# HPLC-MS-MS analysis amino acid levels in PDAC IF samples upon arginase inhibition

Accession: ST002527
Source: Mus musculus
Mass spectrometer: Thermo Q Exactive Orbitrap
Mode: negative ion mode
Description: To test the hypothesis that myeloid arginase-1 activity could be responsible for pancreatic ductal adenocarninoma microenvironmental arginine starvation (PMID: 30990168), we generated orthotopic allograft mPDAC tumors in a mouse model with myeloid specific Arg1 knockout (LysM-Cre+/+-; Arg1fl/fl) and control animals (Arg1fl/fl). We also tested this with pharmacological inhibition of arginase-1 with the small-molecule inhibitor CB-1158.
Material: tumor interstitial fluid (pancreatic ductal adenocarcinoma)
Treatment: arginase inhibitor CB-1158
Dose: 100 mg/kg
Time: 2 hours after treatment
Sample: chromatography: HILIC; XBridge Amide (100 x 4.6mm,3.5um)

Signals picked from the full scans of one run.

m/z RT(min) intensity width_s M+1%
156.9977 2.07 7.4e4 52 -
105.0193 2.13 5.9e4 17 -
114.9207 2.18 2.1e4 20 -
156.9983 2.20 6.6e4 6 -
143.0363 2.25 2.3e4 55 -
119.0311 2.28 2.7e4 74 -
319.0082 2.28 2.6e4 138 -
114.9208 2.28 2.3e4 12 -
346.8792 2.28 2.0e4 161 -
61.9883 2.36 8.9e5 9 -
61.9883 2.48 8.4e5 23 -
73.0296 2.48 4.8e5 25 -
156.9842 2.48 4.6e4 17 -
119.0307 2.48 3.1e4 29 -
141.0115 2.51 7.4e4 51 -
65.0161 2.56 2.5e4 40 -
114.9208 2.56 1.9e4 35 -
119.0728 2.59 2.0e4 60 -
105.0193 2.61 5.3e4 31 -
141.3672 2.61 2.3e4 34 -
210.9317 2.64 4.0e5 167 -
83.0254 2.64 3.8e5 40 -
248.9734 2.64 1.1e5 113 -
209.9343 2.64 9.7e4 167 -
232.9249 2.64 7.6e4 164 -
169.8777 2.64 7.1e4 75 -
141.0124 2.64 5.8e4 26 -
305.0821 2.64 4.7e4 11 -
60.0197 2.64 2.7e4 11 -
251.9809 2.64 2.0e4 157 -
162.8426 2.66 9.0e4 131 -
288.9090 2.69 9.4e4 163 -
96.9697 2.71 6.0e4 175 -
134.8995 2.71 2.0e4 66 -
194.9060 2.77 3.3e5 170 -
211.9314 2.77 3.6e4 169 -
140.9718 2.77 2.2e4 38 -
136.8988 2.77 2.0e4 8 -
195.9059 2.79 5.6e4 169 -
134.8897 2.79 2.8e4 40 -
73.0296 2.84 4.6e5 12 -
156.9977 2.84 7.3e4 39 -
134.9001 2.84 3.0e4 71 -
65.0163 2.84 2.3e4 26 -
89.0276 2.84 2.2e4 31 -
213.0559 2.87 4.2e4 9 -
173.0044 2.89 3.3e5 172 -
136.8988 2.89 2.4e4 6 -
140.6688 2.89 2.3e4 39 -
156.9848 2.92 3.9e4 55 -
119.0310 2.92 2.8e4 45 -
241.0305 3.00 1.4e5 82 -
243.0276 3.00 5.2e4 88 -
277.0072 3.00 3.7e4 40 -
60.0196 3.00 3.1e4 26 -
279.0043 3.00 2.7e4 25 -
136.8987 3.00 2.5e4 6 -
498.9306 3.02 8.6e4 12 -
144.9649 3.05 1.2e5 11 -
156.9978 3.05 7.0e4 12 -
398.9372 3.05 3.5e4 12 -
156.9847 3.07 4.4e4 23 -
283.1098 3.07 2.4e4 9 -
489.2779 3.10 7.2e5 12 30
459.2942 3.10 5.0e5 9 34
298.9432 3.10 3.8e5 12 -
232.1708 3.10 5.8e4 15 -
473.3092 3.10 4.2e4 12 -
479.3571 3.10 2.5e4 9 -
367.3588 3.10 2.5e4 11 -
141.3673 3.10 2.0e4 26 -
159.0857 3.10 1.9e4 55 -
316.0179 3.13 6.8e5 9 9
473.2834 3.13 5.0e5 21 32
265.1082 3.13 2.4e5 11 17
361.2024 3.13 1.1e5 11 29
395.2626 3.13 1.1e5 9 30
409.2787 3.13 1.1e5 9 23
347.1867 3.13 9.8e4 11 21
423.2946 3.13 7.0e4 11 -
141.0125 3.13 5.7e4 12 -
461.2101 3.13 5.7e4 11 -
479.3205 3.13 5.6e4 8 -
437.3102 3.13 4.9e4 9 -
421.2785 3.13 4.8e4 11 -
451.3260 3.13 4.5e4 8 -
341.1798 3.13 4.2e4 9 -
457.2786 3.13 4.2e4 9 -
449.3102 3.13 4.0e4 8 -
259.1703 3.13 4.0e4 8 -
435.2946 3.13 3.7e4 9 -
403.2320 3.13 3.6e4 11 -
389.2161 3.13 3.6e4 9 -
445.2790 3.13 3.2e4 9 -
279.1239 3.13 2.7e4 11 -
339.3275 3.13 2.6e4 12 -
163.0248 3.13 2.4e4 6 -
275.2019 3.13 2.1e4 9 -
381.2473 3.15 2.2e5 12 29
167.0715 3.15 8.0e4 15 -
462.9633 3.15 4.4e4 9 -
238.9770 3.15 3.8e4 11 -
135.9452 3.15 3.6e4 137 -
419.2633 3.15 2.6e4 6 -
307.1953 3.18 8.9e5 20 -
421.2271 3.18 8.5e5 10 23
265.0750 3.18 6.5e5 25 9
321.2109 3.18 4.1e5 20 17
351.2215 3.18 3.3e5 10 21
166.0406 3.18 2.9e5 15 -
367.2319 3.18 2.6e5 12 19
489.3954 3.18 2.1e5 9 34
225.0622 3.18 2.1e5 15 -
149.0096 3.18 2.0e5 15 -
473.4006 3.18 1.5e5 9 33
365.2373 3.18 8.4e4 11 -
354.2191 3.18 6.8e4 10 -
107.9563 3.18 6.2e4 10 -
266.8888 3.18 5.9e4 10 -
301.0518 3.18 5.5e4 21 -
487.3798 3.18 5.3e4 9 -
407.2630 3.18 4.8e4 11 -
433.2785 3.18 3.3e4 6 -
310.8386 3.18 3.0e4 7 -
217.0118 3.18 2.7e4 95 -
119.0728 3.18 2.0e4 9 -
223.0285 3.20 7.0e5 13 -
323.1901 3.20 4.8e5 19 15
240.0587 3.20 4.7e5 13 9
314.0783 3.20 4.2e5 16 -
241.0567 3.20 3.8e5 30 -
315.0753 3.20 3.0e5 22 -
91.0222 3.20 1.9e5 20 -
261.1862 3.20 1.1e5 13 -
155.8658 3.20 9.8e4 20 -
224.0275 3.20 8.5e4 12 -
156.9979 3.20 7.5e4 13 -
225.0253 3.20 7.1e4 10 -
259.8162 3.20 7.1e4 9 -
215.0149 3.20 6.1e4 17 -
220.9415 3.20 3.7e4 7 -
309.1899 3.20 3.6e4 8 -
365.2166 3.20 3.3e4 7 -
437.2581 3.20 2.8e4 6 -
197.0489 3.20 2.6e4 8 -
303.0488 3.20 2.0e4 14 -
98.9490 3.23 7.5e5 10 -
255.8223 3.23 2.2e5 10 -
257.8193 3.23 2.0e5 10 -
100.9461 3.23 2.0e5 12 -
153.8687 3.23 1.6e5 20 -
105.9894 3.23 1.2e5 10 -
164.8399 3.23 1.2e5 13 -
265.1597 3.23 8.3e4 6 -
267.0907 3.23 6.2e4 15 -
60.0197 3.23 5.1e4 9 -
264.8908 3.23 3.9e4 9 -
138.8902 3.23 3.8e4 64 -
180.0380 3.23 2.3e4 17 -
158.9392 3.25 7.3e5 168 -
135.8949 3.25 6.2e5 67 6
132.9003 3.25 2.8e5 66 -
148.9526 3.25 2.7e5 13 -
162.8426 3.25 1.5e5 12 -
231.0334 3.25 1.0e5 9 -
176.8435 3.25 6.2e4 7 -
437.1774 3.25 5.8e4 6 -
459.3272 3.25 4.0e4 7 -
257.2395 3.25 2.8e4 18 -
443.2476 3.27 3.9e5 9 28
197.8080 3.27 3.4e5 14 -
194.9060 3.27 3.4e5 12 -
195.8111 3.27 2.3e5 21 -
259.0995 3.27 1.2e5 10 -
159.9393 3.27 1.1e5 70 -
382.2355 3.27 1.1e5 10 -
229.0178 3.27 8.3e4 7 -
363.1251 3.27 6.5e4 7 -
265.1802 3.27 5.8e4 6 -
180.8403 3.27 4.9e4 9 -
66.2885 3.27 3.8e4 7 -
69.0095 3.30 2.8e5 210 -
377.0714 3.30 1.6e5 6 -
199.8052 3.30 1.4e5 21 -
409.1472 3.30 1.3e5 6 -
325.1686 3.30 1.2e5 7 -
425.2592 3.32 3.3e5 13 -
163.8405 3.32 1.9e5 15 -
245.0838 3.32 1.7e5 9 -
305.1804 3.32 1.6e5 8 -
449.3415 3.34 6.0e5 14 -
381.2319 3.34 4.7e5 16 -
183.0112 3.34 3.8e5 14 -
353.2164 3.34 3.5e5 17 -
249.1497 3.34 3.3e5 8 -
367.2161 3.34 2.9e5 14 -
411.2437 3.34 2.2e5 11 -
263.1289 3.34 2.1e5 8 -
333.2476 3.34 2.1e5 7 -
338.2090 3.34 1.9e5 19 -
415.5452 3.37 7.9e5 12 -
397.2270 3.37 7.6e5 13 -
418.2155 3.37 6.1e5 8 -
431.3380 3.37 5.9e5 10 -
323.1688 3.37 5.9e5 11 32
233.1547 3.37 5.3e5 12 -
393.2997 3.37 5.2e5 18 -
104.5834 3.37 5.0e5 12 -
60.0155 3.37 4.6e5 12 -
203.0022 3.37 4.5e5 10 -
416.4247 3.37 4.1e5 8 -
457.2263 3.37 4.0e5 22 -
337.1844 3.37 3.8e5 10 -
315.1369 3.37 3.7e5 14 -
441.2520 3.37 3.6e5 12 -
291.1640 3.37 2.9e5 21 -
91.0303 3.37 2.9e5 39 -
404.3009 3.37 2.9e5 11 -
393.0682 3.37 1.8e5 14 -
291.0658 3.37 1.8e5 8 -
79.9544 3.37 1.7e5 12 -
218.9972 3.37 1.4e5 17 -
101.2600 3.37 1.3e5 8 -
419.1052 3.39 8.8e5 11 -
413.3793 3.39 7.8e5 14 -
417.0834 3.39 6.0e5 12 -
309.1534 3.39 5.6e5 11 -
117.9288 3.39 4.3e5 12 -
367.3595 3.39 4.1e5 8 -
418.2205 3.39 3.7e5 12 -
165.8375 3.39 3.7e5 8 -
199.0073 3.39 3.6e5 8 -
261.1345 3.39 3.4e5 14 -
98.3214 3.39 2.7e5 18 -
375.1626 3.39 2.4e5 12 -
447.3341 3.39 2.3e5 7 -
301.1663 3.39 2.3e5 12 -
420.2976 3.39 2.0e5 12 -
407.2949 3.39 1.9e5 11 -
365.1338 3.39 1.8e5 15 -
76.3058 3.39 1.7e5 10 -
86.4512 3.39 1.7e5 8 -
88.6819 3.39 1.0e5 7 -
79.9553 3.41 7.9e5 10 -
391.2641 3.41 6.8e5 17 -
413.3885 3.41 6.3e5 14 -
413.1976 3.41 5.8e5 10 -
363.3278 3.41 5.7e5 8 -
415.5548 3.41 5.6e5 14 -
283.1375 3.41 5.1e5 10 -
335.2958 3.41 4.4e5 15 -
461.3484 3.41 4.2e5 10 -
361.1885 3.41 4.1e5 11 -
303.2002 3.41 3.5e5 17 -
69.2977 3.41 3.3e5 11 -
353.0346 3.41 2.9e5 12 -
417.6146 3.41 2.9e5 10 -
72.8018 3.41 2.7e5 11 -
317.2166 3.41 2.5e5 7 -
278.1502 3.41 2.3e5 7 -
100.7370 3.41 1.6e5 11 -
292.2385 3.41 1.6e5 10 -
84.1461 3.41 1.5e5 8 -
412.2193 3.44 8.8e5 12 -
357.2811 3.44 8.0e5 8 29
413.2925 3.44 6.8e5 11 -
421.3236 3.44 6.1e5 11 -
355.2650 3.44 5.7e5 10 -
289.1843 3.44 5.6e5 14 -
437.3044 3.44 5.3e5 15 -
339.3271 3.44 3.9e5 12 -
333.2802 3.44 3.8e5 11 -
337.3121 3.44 3.6e5 8 -
307.1588 3.44 2.9e5 8 -
335.1437 3.44 2.7e5 11 -
279.1273 3.44 2.5e5 8 -
295.1376 3.44 2.5e5 7 -
168.9895 3.44 2.3e5 17 -
393.4909 3.44 2.2e5 17 -
355.1973 3.44 1.6e5 10 -
375.2749 3.46 7.6e5 11 -
419.1146 3.46 3.6e5 12 -
97.3246 3.46 2.7e5 14 -
211.1342 3.48 8.8e5 14 13
456.2036 3.48 6.7e5 12 -
275.1684 3.48 4.6e5 15 -
263.1685 3.48 3.0e5 11 -
297.2805 3.48 2.3e5 12 -
392.2659 3.48 2.3e5 18 -
187.0071 3.48 2.1e5 14 -
361.2606 3.50 8.1e5 11 -
281.2615 3.50 7.0e5 11 -
411.2255 3.50 5.7e5 12 -
388.2529 3.50 3.1e5 10 -
379.2626 3.50 2.9e5 17 -
70.8178 3.50 2.8e5 11 -
380.2301 3.50 2.4e5 12 -
379.2522 3.50 2.0e5 15 -
114.9341 3.50 1.8e5 12 -
151.0613 3.50 1.2e5 18 -
343.2857 3.53 8.6e5 12 23
217.0526 3.53 5.9e5 15 -
386.2371 3.53 3.6e5 8 -
326.2708 3.53 2.8e5 8 -
279.1043 3.53 2.7e5 10 -
109.0293 3.53 2.5e5 19 -
93.0343 3.53 2.4e5 10 -
173.9910 3.53 2.3e5 10 -
351.1182 3.53 2.0e5 11 -
209.0820 3.53 1.6e5 10 -
149.0609 3.53 1.1e5 14 -
341.2698 3.55 7.6e5 12 -
295.2648 3.55 5.2e5 12 -
363.2519 3.55 5.0e5 15 -
403.2713 3.55 4.6e5 11 -
463.3282 3.55 4.5e5 7 -
439.2842 3.55 4.1e5 10 -
377.2373 3.55 4.0e5 14 -
70.3138 3.55 3.3e5 12 -
75.8101 3.55 3.2e5 11 -
362.2392 3.55 2.9e5 7 -
277.0726 3.55 2.7e5 10 -
110.8990 3.55 2.5e5 12 -
293.0166 3.55 2.3e5 8 -
255.6611 3.55 2.2e5 10 -
94.9251 3.55 2.0e5 19 -
437.2689 3.55 1.7e5 8 -
280.2683 3.55 1.7e5 12 -
315.0649 3.55 1.7e5 12 -
208.0983 3.55 1.3e5 7 -
62.0213 3.55 9.8e4 400 -
84.4879 3.55 9.4e4 8 -
70.0610 3.55 9.2e4 7 -
379.2264 3.57 9.0e5 15 -
337.2367 3.57 7.7e5 14 -
363.2100 3.57 7.2e5 14 19
361.2362 3.57 6.9e5 13 -
63.8097 3.57 6.8e5 13 -
361.0017 3.57 6.5e5 8 -
381.2420 3.57 5.5e5 14 36
317.2253 3.57 4.8e5 11 -
339.2549 3.57 4.5e5 14 -
236.0962 3.57 3.7e5 11 -
298.2386 3.57 3.5e5 13 -
322.2393 3.57 3.5e5 10 -
192.0669 3.57 2.8e5 11 -
291.0797 3.57 2.7e5 12 -
399.2217 3.57 2.7e5 12 -
324.2546 3.57 2.4e5 14 -
239.0328 3.57 2.3e5 17 -
429.1951 3.57 2.3e5 12 -
317.2069 3.57 2.2e5 8 -
235.1376 3.57 2.2e5 8 -
249.1532 3.57 2.0e5 10 -
256.0821 3.57 1.8e5 10 -
362.9995 3.57 1.7e5 8 -
112.0405 3.57 1.5e5 23 -
230.9971 3.57 1.5e5 8 -
80.3728 3.57 1.3e5 8 -
64.0606 3.57 1.1e5 8 -
315.2097 3.60 8.6e5 13 -
351.2209 3.60 7.8e5 13 -
375.2212 3.60 7.0e5 11 -
299.2019 3.60 6.4e5 8 -
401.2108 3.60 5.8e5 17 31
275.2015 3.60 5.5e5 11 -
239.1293 3.60 4.7e5 14 -
354.2141 3.60 4.4e5 11 -
385.2366 3.60 3.5e5 17 -
465.1687 3.60 3.1e5 10 -
313.2387 3.60 2.9e5 11 -
355.3221 3.60 2.7e5 6 -
214.0511 3.60 2.6e5 15 -
265.2169 3.60 1.9e5 8 -
66.7086 3.60 1.8e5 10 -
385.0454 3.60 1.6e5 8 -
108.9019 3.62 3.3e5 11 -
193.0871 3.62 2.8e5 16 -
173.0041 3.62 1.4e5 11 -
162.0562 3.64 8.2e5 11 -
239.2016 3.64 4.8e5 8 -
383.2366 3.64 4.7e5 8 -
255.1257 3.64 4.1e5 14 -
417.2849 3.64 2.6e5 7 -
255.1840 3.64 2.5e5 14 -
252.0100 3.64 2.4e5 15 -
279.1098 3.64 2.3e5 14 -
269.0457 3.64 2.0e5 7 -
323.1635 3.64 1.1e5 7 -
165.0410 3.67 7.0e5 9 -
407.0075 3.67 6.5e5 6 -
135.8949 3.67 5.8e5 7 -
307.2043 3.67 4.8e5 6 -
165.0195 3.67 4.8e5 18 -
136.0405 3.67 3.5e5 12 -
357.2200 3.67 3.0e5 6 -
381.2223 3.67 2.2e5 8 -
255.3399 3.67 2.2e5 7 -
459.1662 3.67 2.0e5 7 -
403.2369 3.67 2.0e5 6 -
